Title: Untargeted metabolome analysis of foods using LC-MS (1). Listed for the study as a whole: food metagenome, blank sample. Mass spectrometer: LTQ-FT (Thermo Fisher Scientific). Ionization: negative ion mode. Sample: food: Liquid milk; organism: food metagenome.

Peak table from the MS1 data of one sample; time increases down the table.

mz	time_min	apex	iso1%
830.404	96.45	2.9e3	47
536.093	96.45	2.6e3	14
613.804	96.45	2.3e3	-
690.525	96.51	2.3e3	-
357.244	96.62	3.8e3	-
619.281	96.62	1.9e3	-
339.234	96.68	5.4e3	-
613.780	96.79	2.2e3	-
357.244	96.85	3.9e3	-
647.484	96.85	2.1e3	32
611.464	96.85	2.0e3	33
798.415	97.07	3.0e3	32
690.504	97.07	2.4e3	-
613.786	97.07	2.3e3	-
357.244	97.12	3.7e3	-
690.484	97.12	2.3e3	-
613.767	97.12	2.1e3	-
339.234	97.23	4.6e3	23
339.197	97.41	2.6e3	-
339.197	97.87	2.7e3	-
357.244	97.93	2.6e3	-
613.810	98.05	2.0e3	-
690.534	98.05	2.0e3	-
690.505	98.11	1.8e3	-
357.244	98.17	2.8e3	-
267.231	98.23	2.0e3	-
690.520	98.23	1.9e3	-
690.504	98.40	1.9e3	-
613.786	98.40	1.8e3	-
339.197	98.64	2.4e3	-
819.420	98.75	9.9e3	49
357.244	99.16	2.2e3	-
690.493	99.28	2.0e3	-
613.775	99.28	1.8e3	-
339.197	99.33	2.6e3	-
613.810	99.33	2.0e3	-
297.151	99.39	4.4e3	-
325.182	99.56	5.6e3	-
613.800	99.62	2.0e3	-
532.125	99.68	4.2e3	14
1079.749	99.68	2.9e3	-
613.782	100.01	2.3e3	-
298.245	100.12	2.0e3	-
297.151	100.17	6.5e3	21
357.244	100.17	4.6e3	-
690.493	100.17	3.5e3	-
454.270	100.17	2.5e3	-
1380.934	100.17	2.2e3	-
377.083	100.22	1.0e4	17
490.125	100.22	3.9e3	-
341.107	100.22	2.3e3	-
552.132	100.26	2.2e3	-
446.237	100.26	1.8e3	-
454.269	100.31	4.7e3	-
690.525	100.31	4.1e3	-
613.802	100.31	3.9e3	-
353.213	100.31	3.6e3	-
789.164	100.31	3.0e3	-
424.948	100.31	1.8e3	-
407.262	100.35	1.8e4	-
475.209	100.35	7.9e3	-
690.513	100.35	3.6e3	-
492.122	100.35	3.4e3	-
439.215	100.35	2.4e3	-
271.226	100.40	5.2e3	26
425.210	100.40	4.3e3	26
552.405	100.40	3.0e3	-
394.578	100.40	2.4e3	-
613.788	100.44	5.3e3	-
690.506	100.44	5.3e3	-
789.147	100.44	4.1e3	-
552.411	100.44	3.7e3	-
424.932	100.44	3.2e3	-
394.581	100.44	3.1e3	-
460.342	100.44	2.3e3	-
507.199	100.44	2.2e3	-
502.190	100.44	1.9e3	-
311.167	100.49	1.6e4	-
377.083	100.49	1.2e4	-
325.182	100.49	1.0e4	-
379.080	100.49	3.7e3	-
463.227	100.49	3.1e3	-
477.206	100.49	2.8e3	-
412.234	100.49	2.4e3	-
424.919	100.49	2.4e3	-
443.220	100.53	1.9e4	19
445.235	100.53	1.7e4	18
461.230	100.53	8.2e3	-
521.214	100.53	5.2e3	-
471.328	100.53	2.5e3	-
429.241	100.58	2.3e4	-
690.485	100.58	4.4e3	-
789.121	100.58	3.3e3	-
489.188	100.58	2.9e3	-
394.570	100.58	2.6e3	-
285.242	100.62	7.5e3	18
457.199	100.62	5.6e3	-
691.389	100.62	3.6e3	-
424.923	100.62	2.3e3	-
523.211	100.62	1.9e3	-
613.819	100.67	4.2e3	-
389.234	100.67	2.8e3	-
789.183	100.67	2.8e3	-
431.238	100.71	7.3e3	-
454.270	100.71	6.8e3	-
531.243	100.71	1.9e3	-
459.196	100.71	1.9e3	-
411.231	100.76	1.2e4	-
467.228	100.76	8.6e3	-
444.242	100.76	7.3e3	-
413.228	100.76	4.6e3	-
424.939	100.76	2.7e3	-
394.586	100.76	2.6e3	-
430.244	100.80	4.1e3	-
613.806	100.80	3.9e3	-
503.258	100.80	2.3e3	-
413.197	100.85	6.9e3	-
339.198	100.85	6.5e3	-
690.516	100.85	4.9e3	-
690.523	100.90	5.5e3	-
552.419	100.90	3.7e3	-
460.351	100.90	2.5e3	-
502.200	100.90	2.2e3	-
1104.804	100.90	1.9e3	-
613.796	100.94	5.8e3	-
357.244	100.94	5.1e3	-
789.161	100.94	4.1e3	-
424.943	100.94	3.1e3	-
690.532	100.94	2.6e3	-
430.244	100.94	2.6e3	-
424.948	100.94	1.9e3	-
920.681	100.94	1.9e3	-
403.213	100.94	1.8e3	-
331.247	100.94	1.8e3	-
325.182	100.99	1.2e4	20
454.270	100.99	8.6e3	11
540.325	100.99	4.2e3	33
421.259	100.99	3.8e3	-
403.249	100.99	3.6e3	-
467.246	100.99	3.2e3	-
394.591	100.99	3.1e3	-
1380.981	100.99	2.6e3	-
475.228	100.99	2.6e3	-
747.517	100.99	2.2e3	-
368.286	100.99	1.9e3	-
659.521	100.99	1.8e3	-
311.167	101.03	1.9e4	18
339.234	101.03	6.5e3	-
387.111	101.03	4.2e3	-
671.259	101.03	3.4e3	29
951.535	101.03	3.1e3	-
681.288	101.03	3.1e3	-
313.236	101.03	2.8e3	-
711.526	101.03	2.8e3	-
435.238	101.03	2.6e3	-
371.223	101.03	2.4e3	-
375.254	101.03	2.0e3	-
457.222	101.08	8.9e3	25
394.596	101.08	2.0e3	-
1348.902	101.08	1.8e3	-
485.248	101.12	3.5e3	-
585.337	101.12	1.9e3	-
430.244	101.16	3.3e3	-
446.238	101.16	2.8e3	-
298.245	101.21	4.8e3	-
531.965	101.21	3.3e3	-
377.083	101.25	1.0e4	-
537.284	101.35	1.9e3	30
394.579	101.39	1.9e3	-
430.244	101.44	2.8e3	-
690.473	101.44	2.4e3	-
613.758	101.44	2.1e3	-
471.328	101.48	5.2e3	22
690.490	101.48	4.9e3	-
613.772	101.48	4.1e3	-
444.224	101.48	2.4e3	-
454.270	101.53	8.9e3	8
394.573	101.53	2.2e3	-
1104.769	101.53	1.8e3	-
552.398	101.57	3.1e3	-
424.928	101.57	2.4e3	-
520.336	101.57	2.2e3	-
444.242	101.62	8.7e3	-
690.503	101.62	4.5e3	-
613.783	101.62	4.1e3	-
692.513	101.62	2.3e3	-
394.576	101.62	2.1e3	-
920.651	101.62	1.8e3	-
311.167	101.66	1.7e4	-
723.500	101.66	3.0e3	-
399.212	101.66	2.2e3	-
705.489	101.66	2.1e3	44
495.313	101.75	7.7e3	26
691.510	101.75	6.5e3	-
657.362	101.75	6.5e3	26
351.228	101.75	2.2e3	-
1104.791	101.75	1.9e3	-
631.508	101.80	2.7e3	-
383.239	101.80	2.2e3	-
1078.748	101.93	5.1e3	74
